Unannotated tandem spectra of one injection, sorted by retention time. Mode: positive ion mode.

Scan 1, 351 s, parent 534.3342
Ion m/z | RA
534.335 | 1.00
532.374 | 0.09
531.367 | 0.11
515.970 | 0.07
499.485 | 0.08
488.177 | 0.10
437.483 | 0.07
421.251 | 0.08
420.330 | 0.10
414.113 | 0.10
402.822 | 0.07
392.231 | 0.07
389.843 | 0.11
343.197 | 0.10
322.201 | 0.07
316.849 | 0.08
280.929 | 0.07
278.177 | 0.09
267.175 | 0.10
247.103 | 0.09
214.188 | 0.10
213.185 | 0.12
213.092 | 0.07
207.101 | 0.08
165.109 | 0.09
131.108 | 0.12
104.087 | 0.09
83.083 | 0.10

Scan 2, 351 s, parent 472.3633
Ion m/z | RA
472.364 | 1.00
470.304 | 0.21
469.954 | 0.13
469.377 | 0.10
469.272 | 0.29
463.276 | 0.08
461.823 | 0.10
461.760 | 0.14
455.376 | 0.13
442.328 | 0.14
438.993 | 0.13
410.358 | 0.09
406.895 | 0.10
382.230 | 0.11
376.256 | 0.13
365.190 | 0.09
360.214 | 0.16
344.947 | 0.16
313.270 | 0.08
299.065 | 0.09
248.129 | 0.13
236.150 | 0.37
233.078 | 0.10
218.914 | 0.10
216.128 | 0.15
199.093 | 0.11
117.091 | 0.39
95.084 | 0.09

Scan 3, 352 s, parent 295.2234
Ion m/z | RA
295.223 | 1.00
293.688 | 0.24
293.206 | 0.41
276.954 | 0.12
273.132 | 0.14
266.952 | 0.11
257.169 | 0.04
255.244 | 0.14
252.897 | 0.11
237.221 | 0.14
224.892 | 0.18
214.192 | 0.19
208.925 | 0.19
202.051 | 0.18
201.776 | 0.06
199.144 | 0.17
195.029 | 0.21
147.117 | 0.17
103.074 | 0.05
101.063 | 0.14
99.053 | 0.24

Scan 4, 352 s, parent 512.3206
Ion m/z | RA
512.320 | 0.97
510.313 | 0.15
509.395 | 0.21
507.991 | 0.16
498.499 | 0.22
481.489 | 0.14
460.757 | 0.14
440.237 | 0.13
435.830 | 0.14
427.837 | 0.14
419.848 | 0.15
417.840 | 0.14
394.863 | 0.26
391.201 | 0.16
351.248 | 0.14
338.274 | 0.21
283.199 | 0.17
279.192 | 0.17
273.012 | 0.16
254.159 | 0.17
245.151 | 0.15
226.916 | 0.16
202.134 | 0.14
192.129 | 0.18
169.085 | 0.15
161.117 | 0.34
117.091 | 1.00
103.075 | 0.15

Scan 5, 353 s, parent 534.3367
Ion m/z | RA
534.334 | 1.00
532.352 | 0.12
532.324 | 0.10
531.264 | 0.06
497.107 | 0.07
468.324 | 0.07
460.884 | 0.07
460.748 | 0.08
454.238 | 0.06
432.681 | 0.08
428.835 | 0.08
397.489 | 0.11
390.851 | 0.09
375.238 | 0.08
372.136 | 0.08
366.352 | 0.09
366.170 | 0.07
329.200 | 0.08
314.193 | 0.07
304.858 | 0.12
285.165 | 0.07
271.920 | 0.11
131.106 | 0.13
129.088 | 0.07
118.095 | 0.07
117.098 | 0.09
104.078 | 0.08
103.076 | 0.20

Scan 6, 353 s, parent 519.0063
Ion m/z | RA
517.338 | 1.00
516.912 | 0.09
508.012 | 0.21
507.493 | 0.54
498.996 | 0.09
498.503 | 0.24
489.318 | 0.09
481.125 | 0.09
480.679 | 0.09
459.239 | 0.17
454.923 | 0.18
442.490 | 0.10
429.000 | 0.08
426.834 | 0.11
412.498 | 0.14
358.290 | 0.11
321.938 | 0.15
312.831 | 0.08
303.232 | 0.10
265.071 | 0.09
264.899 | 0.14
236.182 | 0.11
202.084 | 0.08
191.113 | 0.08
164.107 | 0.14
155.066 | 0.09
124.121 | 0.12
117.105 | 0.08

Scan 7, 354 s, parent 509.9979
Ion m/z | RA
507.502 | 1.00
498.503 | 0.39
493.159 | 0.20
481.869 | 0.18
476.219 | 0.20
464.006 | 0.23
449.224 | 0.28
430.924 | 0.17
404.491 | 0.27
380.198 | 0.18
372.952 | 0.18
349.849 | 0.18
341.221 | 0.18
335.195 | 0.18
303.190 | 0.26
293.885 | 0.17
289.153 | 0.22
278.157 | 0.28
267.178 | 0.38
219.012 | 0.23
169.081 | 0.19
163.029 | 0.26
159.069 | 0.22
145.049 | 0.22
132.106 | 0.19
119.075 | 0.22
117.101 | 0.30
103.079 | 0.21

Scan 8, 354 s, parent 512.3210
Ion m/z | RA
512.323 | 0.76
510.361 | 0.44
509.850 | 0.32
509.313 | 0.32
507.488 | 1.00
500.492 | 0.28
498.489 | 0.70
495.379 | 0.39
492.223 | 0.30
483.132 | 0.33
457.808 | 0.42
451.498 | 0.37
433.949 | 0.35
382.259 | 0.30
364.168 | 0.27
360.852 | 0.36
353.207 | 0.47
345.263 | 0.26
338.283 | 0.30
296.191 | 0.38
227.195 | 0.37
196.145 | 0.32
180.101 | 0.52
147.102 | 0.35
132.110 | 0.29
117.085 | 0.30
103.076 | 0.39
87.043 | 0.41

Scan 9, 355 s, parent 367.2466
Ion m/z | RA
367.245 | 1.00
365.217 | 0.15
365.135 | 0.32
365.095 | 0.09
350.889 | 0.04
349.038 | 0.06
348.168 | 0.06
347.132 | 0.05
343.163 | 0.04
335.225 | 0.02
334.265 | 0.07
329.207 | 0.07
327.159 | 0.04
326.910 | 0.07
324.153 | 0.07
309.207 | 0.05
293.173 | 0.05
277.211 | 0.07
269.917 | 0.07
242.879 | 0.06
207.101 | 0.04
199.145 | 0.05
184.937 | 0.07
184.108 | 0.02
184.041 | 0.06
178.988 | 0.07
171.080 | 0.06
151.148 | 0.11

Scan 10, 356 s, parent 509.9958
Ion m/z | RA
507.535 | 0.51
507.298 | 0.64
490.259 | 0.56
460.468 | 0.52
452.879 | 0.46
451.508 | 0.65
438.811 | 0.55
431.197 | 0.63
427.724 | 0.45
418.148 | 0.47
415.208 | 0.80
407.439 | 0.64
374.241 | 0.57
368.996 | 0.62
367.167 | 0.51
353.199 | 0.51
335.190 | 1.00
333.341 | 0.47
315.169 | 0.48
299.900 | 0.71
287.181 | 0.96
279.170 | 0.45
258.158 | 0.45
227.199 | 0.61
168.975 | 0.50
147.103 | 0.45
133.089 | 0.48
103.074 | 0.62

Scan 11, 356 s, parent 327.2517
Ion m/z | RA
327.253 | 1.00
325.272 | 0.08
307.275 | 0.02
303.138 | 0.20
289.965 | 0.10
289.912 | 0.18
271.138 | 0.16
266.957 | 0.13
256.899 | 0.18
253.221 | 0.12
233.898 | 0.14
233.189 | 0.17
219.204 | 0.13
216.071 | 0.22
209.191 | 0.12
209.080 | 0.14
161.092 | 0.11
137.130 | 0.12
129.089 | 0.16
117.055 | 0.41
99.084 | 0.18

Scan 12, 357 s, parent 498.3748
Ion m/z | RA
498.376 | 1.00
496.343 | 0.19
460.237 | 0.24
455.203 | 0.65
445.391 | 0.17
405.215 | 0.26
395.138 | 0.22
374.874 | 0.28
368.886 | 0.25
366.724 | 0.21
357.784 | 0.24
333.849 | 0.18
329.200 | 0.18
315.249 | 0.22
313.263 | 0.17
305.196 | 0.23
298.095 | 0.17
283.085 | 0.19
253.142 | 0.16
236.148 | 0.72
228.850 | 0.16
227.198 | 0.36
223.051 | 0.16
191.128 | 0.18
184.072 | 0.45
117.091 | 0.20
104.100 | 0.26
103.075 | 0.45

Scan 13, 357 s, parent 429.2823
Ion m/z | RA
429.282 | 1.00
427.255 | 0.06
427.153 | 0.08
416.885 | 0.09
412.190 | 0.06
411.176 | 0.20
393.215 | 0.08
390.899 | 0.07
389.856 | 0.05
381.912 | 0.08
371.995 | 0.07
368.886 | 0.09
363.886 | 0.09
351.366 | 0.07
349.231 | 0.08
332.220 | 0.05
316.279 | 0.05
307.263 | 0.08
295.842 | 0.07
284.868 | 0.05
261.169 | 0.06
260.160 | 0.06
254.198 | 0.05
225.148 | 0.08
209.040 | 0.09
158.996 | 0.05
134.065 | 0.06
112.075 | 0.09

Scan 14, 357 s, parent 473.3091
Ion m/z | RA
473.309 | 1.00
457.299 | 0.05
443.175 | 0.08
405.848 | 0.08
397.922 | 0.09
374.200 | 0.06
353.204 | 0.05
341.208 | 0.05
336.891 | 0.12
311.827 | 0.08
311.235 | 0.06
297.244 | 0.06
294.909 | 0.08
269.031 | 0.05
261.106 | 0.04
259.208 | 0.07
236.149 | 0.06
187.019 | 0.05
176.026 | 0.05
161.115 | 0.08
157.084 | 0.08
150.047 | 0.04
145.126 | 0.10
145.050 | 0.07
141.089 | 0.10
114.065 | 0.05
109.065 | 0.05
89.064 | 0.06

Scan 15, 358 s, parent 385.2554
Ion m/z | RA
385.255 | 1.00
383.286 | 0.06
383.255 | 0.04
383.219 | 0.06
369.199 | 0.07
367.285 | 0.05
366.159 | 0.09
362.231 | 0.04
349.162 | 0.04
345.908 | 0.05
345.156 | 0.05
333.232 | 0.05
329.197 | 0.10
323.214 | 0.07
319.208 | 0.09
312.197 | 0.06
307.157 | 0.07
287.183 | 0.06
283.271 | 0.06
270.911 | 0.05
266.954 | 0.06
242.901 | 0.07
235.093 | 0.06
220.129 | 0.07
149.023 | 0.09
147.079 | 0.07
114.091 | 0.08
101.071 | 0.05

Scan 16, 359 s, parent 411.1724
Ion m/z | RA
411.171 | 1.00
395.153 | 0.06
394.164 | 0.08
393.160 | 0.16
368.191 | 0.05
350.244 | 0.04
349.234 | 0.11
332.219 | 0.07
331.224 | 0.36
330.209 | 0.05
313.201 | 0.08
305.201 | 0.08
287.188 | 0.22
283.855 | 0.04
279.184 | 0.09
269.173 | 0.04
264.261 | 0.05
262.181 | 0.04
261.170 | 0.13
259.157 | 0.12
243.177 | 0.12
241.148 | 0.13
225.154 | 0.09
225.124 | 0.04
223.137 | 0.13
203.054 | 0.05
177.109 | 0.04
153.006 | 0.04

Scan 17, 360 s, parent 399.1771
Ion m/z | RA
399.180 | 1.00
397.292 | 0.04
397.196 | 0.03
397.113 | 0.03
375.874 | 0.05
370.199 | 0.04
361.192 | 0.04
340.869 | 0.05
340.238 | 0.03
331.926 | 0.04
319.234 | 0.06
311.921 | 0.07
311.126 | 0.04
310.906 | 0.05
296.296 | 0.16
293.866 | 0.05
277.090 | 0.04
272.893 | 0.05
266.112 | 0.04
261.175 | 0.02
222.005 | 0.04
213.092 | 0.05
175.098 | 0.02
160.054 | 0.07
142.940 | 0.04
127.034 | 0.02
121.093 | 0.03
81.071 | 0.05

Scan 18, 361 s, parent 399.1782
Ion m/z | RA
399.180 | 1.00
397.296 | 0.04
397.202 | 0.05
390.019 | 0.12
377.249 | 0.02
375.664 | 0.04
374.125 | 0.06
360.245 | 0.03
359.380 | 0.04
351.223 | 0.04
341.236 | 0.04
337.206 | 0.04
323.247 | 0.04
323.191 | 0.04
316.231 | 0.04
311.879 | 0.03
307.175 | 0.03
302.112 | 0.03
296.294 | 0.06
296.267 | 0.03
283.176 | 0.05
282.274 | 0.02
233.048 | 0.05
221.925 | 0.06
197.016 | 0.04
142.938 | 0.04
141.090 | 0.04
139.006 | 0.05

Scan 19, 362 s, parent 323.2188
Ion m/z | RA
323.217 | 1.00
321.221 | 0.15
309.908 | 0.12
305.237 | 0.14
304.192 | 0.16
300.917 | 0.02
287.183 | 0.16
279.159 | 0.14
263.067 | 0.09
163.115 | 0.16

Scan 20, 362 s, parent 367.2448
Ion m/z | RA
367.247 | 1.00
365.225 | 0.04
365.141 | 0.37
363.179 | 0.04
351.083 | 0.06
347.212 | 0.04
335.222 | 0.04
330.849 | 0.05
327.151 | 0.06
326.206 | 0.05
320.885 | 0.05
319.236 | 0.05
301.184 | 0.01
299.107 | 0.06
248.797 | 0.03
191.095 | 0.10
129.091 | 0.05

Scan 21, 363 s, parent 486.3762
Ion m/z | RA
486.379 | 1.00
469.335 | 0.11
468.380 | 0.15
467.829 | 0.16
436.014 | 0.18
421.236 | 0.11
351.230 | 0.15
348.857 | 0.15
344.236 | 0.12
341.144 | 0.10
329.213 | 0.19
312.213 | 0.14
311.194 | 0.13
310.913 | 0.13
306.188 | 0.11
301.176 | 0.14
253.150 | 0.13
237.243 | 0.13
236.151 | 0.57
215.067 | 0.11
214.924 | 0.14
208.064 | 0.10
195.097 | 0.15
188.958 | 0.18
161.118 | 0.10
161.061 | 0.15
117.088 | 0.17
89.060 | 0.13

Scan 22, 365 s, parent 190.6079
Ion m/z | RA
188.102 | 0.66
185.033 | 0.23
179.101 | 0.66
172.972 | 0.23
170.093 | 0.27
167.024 | 1.00
167.005 | 0.19
160.087 | 0.23
149.148 | 0.29
149.010 | 0.46
135.115 | 0.45
131.011 | 0.30
125.106 | 0.19
115.028 | 0.19
112.992 | 0.19
109.132 | 0.25
109.100 | 0.16
97.063 | 0.32

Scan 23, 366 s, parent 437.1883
Ion m/z | RA
437.189 | 1.00
419.279 | 0.04
419.182 | 0.04
376.241 | 0.04
375.244 | 0.36
373.235 | 0.04
357.228 | 0.14
349.231 | 0.06
342.266 | 0.04
341.268 | 0.16
340.897 | 0.04
331.215 | 0.27
323.224 | 0.04
305.201 | 0.08
288.195 | 0.05
287.191 | 0.16
279.185 | 0.09
269.174 | 0.04
264.184 | 0.04
261.202 | 0.04
261.172 | 0.13
260.177 | 0.04
244.159 | 0.05
243.169 | 0.11
241.150 | 0.05
225.158 | 0.05
223.136 | 0.05
207.052 | 0.04

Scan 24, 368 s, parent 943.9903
Ion m/z | RA
943.995 | 1.00
941.566 | 0.07
885.001 | 0.07
823.223 | 0.07
811.509 | 0.06
773.850 | 0.08
669.118 | 0.05
637.993 | 0.06
609.351 | 0.05
594.862 | 0.05
543.060 | 0.05
530.308 | 0.06
481.214 | 0.12
449.817 | 0.05
449.263 | 0.06
445.196 | 0.05
443.188 | 0.05
414.823 | 0.05
395.206 | 0.05
365.789 | 0.06
365.140 | 0.05
357.229 | 0.06
339.275 | 0.05
271.118 | 0.05
270.177 | 0.05
251.149 | 0.06
216.927 | 0.06
117.099 | 0.06

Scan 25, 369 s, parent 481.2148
Ion m/z | RA
481.215 | 1.00
479.338 | 0.04
455.194 | 0.04
420.267 | 0.08
419.356 | 0.04
419.268 | 0.30
402.268 | 0.04
401.260 | 0.20
375.243 | 0.13
358.772 | 0.03
358.238 | 0.03
357.231 | 0.05
353.757 | 0.03
349.231 | 0.05
332.227 | 0.03
331.215 | 0.09
305.198 | 0.04
287.190 | 0.14
269.176 | 0.06
261.175 | 0.13
244.170 | 0.04
243.165 | 0.11
241.148 | 0.04
225.153 | 0.07
223.137 | 0.03
213.106 | 0.03
211.020 | 0.03
177.114 | 0.03

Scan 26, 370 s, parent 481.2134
Ion m/z | RA
481.215 | 1.00
420.269 | 0.03
419.267 | 0.08
402.252 | 0.02
401.260 | 0.07
399.243 | 0.01
376.239 | 0.02
375.242 | 0.04
357.238 | 0.01
349.232 | 0.02
331.215 | 0.05
314.048 | 0.01
313.204 | 0.02
313.157 | 0.01
306.207 | 0.01
305.197 | 0.02
288.196 | 0.02
287.192 | 0.03
279.184 | 0.02
269.179 | 0.02
261.174 | 0.05
259.162 | 0.02
251.082 | 0.02
243.158 | 0.04
241.144 | 0.02
233.072 | 0.01
227.208 | 0.01
225.152 | 0.03

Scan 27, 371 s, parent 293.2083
Ion m/z | RA
293.208 | 1.00
291.291 | 0.01
291.227 | 0.01
291.195 | 0.01
279.124 | 0.02
277.219 | 0.10
275.203 | 0.04
275.147 | 0.03
271.119 | 0.02
260.173 | 0.03
258.182 | 0.04
238.107 | 0.04
226.953 | 0.05
194.906 | 0.03
189.127 | 0.03
175.146 | 0.03
123.093 | 0.03
121.104 | 0.03
120.977 | 0.02
117.072 | 0.05

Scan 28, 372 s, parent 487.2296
Ion m/z | RA
487.230 | 1.00
485.206 | 0.06
469.318 | 0.02
460.848 | 0.02
448.889 | 0.02
443.232 | 0.02
428.849 | 0.02
423.276 | 0.03
408.340 | 0.02
407.336 | 0.04
407.279 | 0.02
406.261 | 0.02
372.098 | 0.02
367.289 | 0.03
354.887 | 0.02
354.198 | 0.02
307.221 | 0.03
247.162 | 0.03
227.203 | 0.03
225.066 | 0.02
215.186 | 0.02
213.041 | 0.02
205.138 | 0.02
195.063 | 0.02
173.043 | 0.02
147.116 | 0.02
117.093 | 0.02
85.094 | 0.02

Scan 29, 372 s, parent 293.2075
Ion m/z | RA
293.210 | 1.00
291.190 | 0.12
278.185 | 0.12
277.216 | 0.19
275.151 | 0.10
265.109 | 0.12
259.203 | 0.27
248.881 | 0.06
247.072 | 0.05
246.203 | 0.13
237.121 | 0.19
236.173 | 0.21
233.078 | 0.07
217.190 | 0.13
209.087 | 0.11
203.057 | 0.12
162.979 | 0.17
159.120 | 0.21

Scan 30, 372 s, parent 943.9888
Ion m/z | RA
943.995 | 1.00
941.567 | 0.08
926.530 | 0.06
915.379 | 0.04
893.115 | 0.04
869.761 | 0.05
864.991 | 0.05
856.850 | 0.06
856.039 | 0.05
855.791 | 0.05
818.975 | 0.04
816.964 | 0.04
788.057 | 0.06
747.399 | 0.04
713.321 | 0.04
634.294 | 0.04
570.254 | 0.07
482.210 | 0.05
481.216 | 0.11
419.259 | 0.05
413.311 | 0.09
394.174 | 0.05
349.222 | 0.04
339.174 | 0.07
320.147 | 0.04
309.268 | 0.06
287.181 | 0.05
285.163 | 0.04

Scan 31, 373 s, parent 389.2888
Ion m/z | RA
389.292 | 0.16
387.177 | 0.56
373.187 | 0.20
372.280 | 0.23
371.283 | 0.85
370.878 | 0.14
369.163 | 1.00
354.277 | 0.39
353.276 | 0.23
337.198 | 0.13
328.185 | 0.14
290.965 | 0.19
255.245 | 0.16
238.872 | 0.12
238.227 | 0.19
237.226 | 0.79
235.211 | 0.13
220.210 | 0.13
219.218 | 0.34
190.953 | 0.13
174.978 | 0.14
174.940 | 0.19
171.176 | 0.25
153.073 | 0.27
135.068 | 0.38
110.102 | 0.14
99.040 | 0.16
81.069 | 0.15

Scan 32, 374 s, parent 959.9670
Ion m/z | RA
959.958 | 1.00
958.433 | 0.15
957.978 | 0.33
957.646 | 0.36
957.594 | 0.26
956.573 | 0.21
924.466 | 0.30
881.254 | 0.15
868.403 | 0.18
865.901 | 0.17
831.510 | 0.16
808.120 | 0.17
805.647 | 0.20
794.224 | 0.14
771.892 | 0.24
737.261 | 0.18
713.294 | 0.17
681.928 | 0.19
674.181 | 0.16
671.044 | 0.19
629.092 | 0.15
549.286 | 0.22
525.234 | 0.19
389.196 | 0.24
335.217 | 0.24
330.040 | 0.23
321.107 | 0.14
217.136 | 0.19

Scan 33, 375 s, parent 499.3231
Ion m/z | RA
499.324 | 1.00
497.819 | 0.20
497.329 | 0.27
478.812 | 0.06
476.113 | 0.08
433.374 | 0.06
417.229 | 0.06
413.255 | 0.07
401.336 | 0.06
396.897 | 0.08
379.218 | 0.06
373.217 | 0.05
349.969 | 0.07
345.240 | 0.06
337.224 | 0.08
324.321 | 0.09
264.882 | 0.07
255.231 | 0.07
253.221 | 0.08
252.870 | 0.07
236.147 | 0.15
233.068 | 0.05
232.155 | 0.05
227.197 | 0.06
196.089 | 0.10
193.178 | 0.05
135.117 | 0.05
107.085 | 0.11

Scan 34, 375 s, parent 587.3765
Ion m/z | RA
587.373 | 1.00
585.810 | 0.04
585.371 | 0.06
585.209 | 0.05
568.602 | 0.05
563.384 | 0.06
536.547 | 0.05
535.312 | 0.05
532.275 | 0.05
525.247 | 0.05
505.297 | 0.04
497.256 | 0.05
489.798 | 0.04
437.190 | 0.05
398.429 | 0.04
394.710 | 0.06
379.803 | 0.05
349.901 | 0.04
339.170 | 0.04
319.224 | 0.05
250.257 | 0.07
249.038 | 0.04
247.195 | 0.05
213.115 | 0.05
205.142 | 0.05
132.097 | 0.06
105.084 | 0.05
89.064 | 0.06

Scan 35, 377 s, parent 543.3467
Ion m/z | RA
543.352 | 1.00
504.811 | 0.15
454.937 | 0.18
434.842 | 0.15
417.225 | 0.24
411.836 | 0.26
401.294 | 0.17
393.236 | 0.18
373.196 | 0.16
368.059 | 0.27
363.233 | 0.13
363.186 | 0.16
358.883 | 0.16
345.180 | 0.15
343.220 | 0.24
337.760 | 0.19
321.932 | 0.14
319.003 | 0.21
315.342 | 0.18
310.191 | 0.25
309.277 | 0.13
273.131 | 0.16
259.100 | 0.20
253.217 | 0.16
209.161 | 0.13
201.146 | 0.16
133.087 | 0.20
85.093 | 0.22

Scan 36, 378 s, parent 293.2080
Ion m/z | RA
293.211 | 1.00
291.148 | 0.07
290.976 | 0.02
277.211 | 0.05
275.155 | 0.11
263.911 | 0.07
253.903 | 0.08
252.926 | 0.07
227.065 | 0.03
207.050 | 0.05
176.928 | 0.05

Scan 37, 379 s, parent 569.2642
Ion m/z | RA
569.267 | 1.00
567.226 | 0.05
508.325 | 0.02
490.313 | 0.08
489.310 | 0.30
445.285 | 0.11
420.154 | 0.02
419.272 | 0.04
402.257 | 0.02
401.258 | 0.04
376.247 | 0.03
375.241 | 0.04
367.701 | 0.02
332.218 | 0.03
331.209 | 0.04
314.871 | 0.02
313.210 | 0.06
295.124 | 0.02
287.191 | 0.03
253.072 | 0.02
251.084 | 0.07
233.069 | 0.08
227.205 | 0.02
225.150 | 0.02
207.053 | 0.05
196.081 | 0.02
189.042 | 0.04
162.119 | 0.02

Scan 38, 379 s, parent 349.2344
Ion m/z | RA
349.232 | 1.00
333.198 | 0.11
331.258 | 0.07
322.979 | 0.05
312.381 | 0.11
308.906 | 0.10
297.173 | 0.06
277.856 | 0.02
234.899 | 0.10
232.928 | 0.13
217.033 | 0.06
177.170 | 0.12

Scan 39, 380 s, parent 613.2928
Ion m/z | RA
613.296 | 1.00
535.337 | 0.05
534.332 | 0.08
533.339 | 0.18
524.793 | 0.03
489.312 | 0.05
445.280 | 0.04
401.257 | 0.07
382.063 | 0.04
375.248 | 0.03
359.703 | 0.03
357.234 | 0.04
349.188 | 0.03
331.233 | 0.03
325.210 | 0.03
319.226 | 0.05
316.268 | 0.03
297.184 | 0.03
295.187 | 0.03
290.025 | 0.03
277.091 | 0.07
259.084 | 0.03
251.076 | 0.07
241.229 | 0.03
234.969 | 0.03
233.070 | 0.07
191.047 | 0.03
123.083 | 0.03

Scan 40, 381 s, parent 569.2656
Ion m/z | RA
569.268 | 1.00
567.216 | 0.10
528.874 | 0.09
519.303 | 0.07
493.315 | 0.08
490.317 | 0.21
489.303 | 0.16
463.784 | 0.10
448.187 | 0.09
445.276 | 0.17
401.268 | 0.14
328.093 | 0.10
325.266 | 0.08
325.124 | 0.08
294.052 | 0.08
279.161 | 0.09
261.144 | 0.09
251.208 | 0.12
243.175 | 0.11
241.218 | 0.10
228.229 | 0.08
221.143 | 0.10
184.072 | 0.07
177.111 | 0.21
175.134 | 0.09
131.103 | 0.09
117.090 | 0.08
89.059 | 0.11

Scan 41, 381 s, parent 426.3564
Ion m/z | RA
426.358 | 1.00
419.176 | 0.05
411.953 | 0.03
407.341 | 0.06
397.719 | 0.06
397.362 | 0.05
391.975 | 0.05
385.228 | 0.05
371.843 | 0.06
357.137 | 0.06
351.182 | 0.05
341.265 | 0.04
340.397 | 0.06
340.170 | 0.04
322.902 | 0.04
310.305 | 0.03
295.205 | 0.04
288.921 | 0.03
266.258 | 0.03
265.246 | 0.05
223.108 | 0.04
193.116 | 0.06
183.056 | 0.05
167.098 | 0.06
153.164 | 0.04
146.051 | 0.03
132.097 | 0.03
129.049 | 0.13

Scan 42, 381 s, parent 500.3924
Ion m/z | RA
500.391 | 1.00
497.781 | 0.14
493.252 | 0.17
492.239 | 0.16
490.959 | 0.15
483.380 | 0.12
466.776 | 0.13
455.834 | 0.18
447.229 | 0.14
429.386 | 0.15
418.264 | 0.12
405.852 | 0.23
403.900 | 0.15
374.339 | 0.21
373.823 | 0.14
347.677 | 0.12
329.881 | 0.15
327.203 | 0.15
304.215 | 0.19
266.957 | 0.12
251.047 | 0.17
250.940 | 0.12
240.112 | 0.17
238.153 | 0.13
237.147 | 0.15
236.149 | 0.52
194.107 | 0.19
131.091 | 0.14

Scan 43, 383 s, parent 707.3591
Ion m/z | RA
707.362 | 1.00
703.674 | 0.01
627.481 | 0.03
607.447 | 0.02
606.427 | 0.01
605.484 | 0.01
588.416 | 0.04
587.411 | 0.14
550.781 | 0.01
513.441 | 0.01
513.262 | 0.01
459.279 | 0.01
444.137 | 0.01
436.774 | 0.01
433.130 | 0.01
427.298 | 0.01
409.345 | 0.01
406.683 | 0.01
319.237 | 0.01
281.248 | 0.02
242.218 | 0.01
239.082 | 0.01
226.093 | 0.01
165.126 | 0.01
165.091 | 0.01
163.139 | 0.01
133.082 | 0.01
107.074 | 0.02

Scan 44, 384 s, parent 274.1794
Ion m/z | RA
274.178 | 1.00
272.255 | 0.07
271.117 | 0.06
240.099 | 0.06
238.149 | 0.25
215.067 | 0.09
202.120 | 0.07
195.017 | 0.05
192.965 | 0.06
183.055 | 0.07
123.107 | 0.06

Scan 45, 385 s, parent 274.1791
Ion m/z | RA
274.180 | 1.00
272.254 | 0.09
257.245 | 0.06
257.088 | 0.08
256.079 | 0.09
255.095 | 0.11
253.091 | 0.06
241.950 | 0.11
238.150 | 0.20
232.915 | 0.12
218.143 | 0.09
187.059 | 0.08
172.091 | 0.08
165.039 | 0.07
147.039 | 0.11
97.099 | 0.12

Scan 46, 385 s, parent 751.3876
Ion m/z | RA
751.390 | 1.00
748.482 | 0.02
747.568 | 0.02
727.885 | 0.02
725.389 | 0.03
672.505 | 0.02
671.497 | 0.07
662.244 | 0.02
651.500 | 0.02
651.446 | 0.05
650.462 | 0.02
649.454 | 0.03
633.444 | 0.02
632.438 | 0.03
631.441 | 0.11
583.217 | 0.02
514.956 | 0.03
513.759 | 0.02
402.905 | 0.02
390.912 | 0.03
347.179 | 0.02
331.216 | 0.02
328.297 | 0.02
315.184 | 0.02
281.246 | 0.03
254.212 | 0.03
177.109 | 0.02
134.087 | 0.02

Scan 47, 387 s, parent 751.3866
Ion m/z | RA
751.393 | 1.00
749.458 | 0.12
748.420 | 0.06
713.962 | 0.08
688.579 | 0.12
650.477 | 0.09
633.422 | 0.07
631.434 | 0.13
623.941 | 0.06
584.963 | 0.08
553.322 | 0.06
540.285 | 0.09
537.342 | 0.09
484.310 | 0.07
482.259 | 0.07
466.881 | 0.08
445.726 | 0.06
435.217 | 0.08
435.124 | 0.08
433.196 | 0.06
400.320 | 0.07
359.212 | 0.10
349.670 | 0.07
329.229 | 0.06
315.190 | 0.08
259.104 | 0.06
201.078 | 0.08
133.089 | 0.08

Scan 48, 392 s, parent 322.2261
Ion m/z | RA
305.249 | 0.33
304.196 | 0.50
303.256 | 0.44
303.185 | 0.67
301.233 | 0.37
301.141 | 0.27
300.824 | 0.26
299.131 | 0.72
286.247 | 1.00
286.180 | 0.29
285.244 | 0.43
284.117 | 0.24
283.156 | 0.38
277.119 | 0.26
269.229 | 0.32
259.889 | 0.25
249.064 | 0.39
237.887 | 0.36
215.035 | 0.43
211.206 | 0.25
173.130 | 0.26
167.143 | 0.30
155.112 | 0.37
149.009 | 0.27
131.001 | 0.29
125.131 | 0.34
123.117 | 0.32
112.029 | 0.33

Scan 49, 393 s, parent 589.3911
Ion m/z | RA
589.392 | 1.00
587.553 | 0.02
587.388 | 0.02
586.878 | 0.01
586.368 | 0.01
568.851 | 0.01
541.849 | 0.01
508.994 | 0.01
503.215 | 0.01
477.288 | 0.01
457.371 | 0.01
447.259 | 0.02
420.233 | 0.01
392.362 | 0.01
353.198 | 0.01
307.108 | 0.02
290.840 | 0.02
283.261 | 0.01
281.258 | 0.01
280.252 | 0.02
279.230 | 0.03
269.241 | 0.01
255.234 | 0.03
202.050 | 0.01
197.094 | 0.02
163.074 | 0.01
111.079 | 0.01
89.059 | 0.04

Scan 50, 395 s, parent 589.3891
Ion m/z | RA
589.393 | 1.00
587.385 | 0.02
586.851 | 0.01
579.452 | 0.01
532.587 | 0.01
497.430 | 0.01
479.245 | 0.01
460.248 | 0.01
458.217 | 0.01
446.271 | 0.01
421.229 | 0.01
406.283 | 0.01
402.313 | 0.01
385.176 | 0.01
361.179 | 0.01
351.182 | 0.01
335.165 | 0.01
314.682 | 0.01
306.197 | 0.01
291.890 | 0.01
255.236 | 0.01
239.152 | 0.01
233.068 | 0.01
211.095 | 0.01
191.128 | 0.01
177.109 | 0.01
161.133 | 0.01
155.977 | 0.01

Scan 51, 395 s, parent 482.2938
Ion m/z | RA
482.295 | 1.00
480.299 | 0.09
480.269 | 0.05
479.784 | 0.08
467.825 | 0.07
416.215 | 0.05
358.006 | 0.07
285.133 | 0.06
283.169 | 0.06
281.245 | 0.05
281.175 | 0.05
255.229 | 0.32
252.042 | 0.05
228.203 | 0.19
227.255 | 0.06
227.200 | 0.95
227.160 | 0.06
225.015 | 0.05
183.171 | 0.05
177.118 | 0.06
165.163 | 0.05
160.071 | 0.05
147.096 | 0.07
133.076 | 0.05
112.127 | 0.05
103.080 | 0.10
89.061 | 0.05
85.112 | 0.06

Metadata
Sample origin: Homo sapiens
Mass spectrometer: maXis
Clinical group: healthy
Extract: ethanol-water 1:1
Method: C18 reverse phase, ESI positive, maXis
Material: facial skin swab
Title: Shiseido skin samples
Tags: skin, beauty products
MassIVE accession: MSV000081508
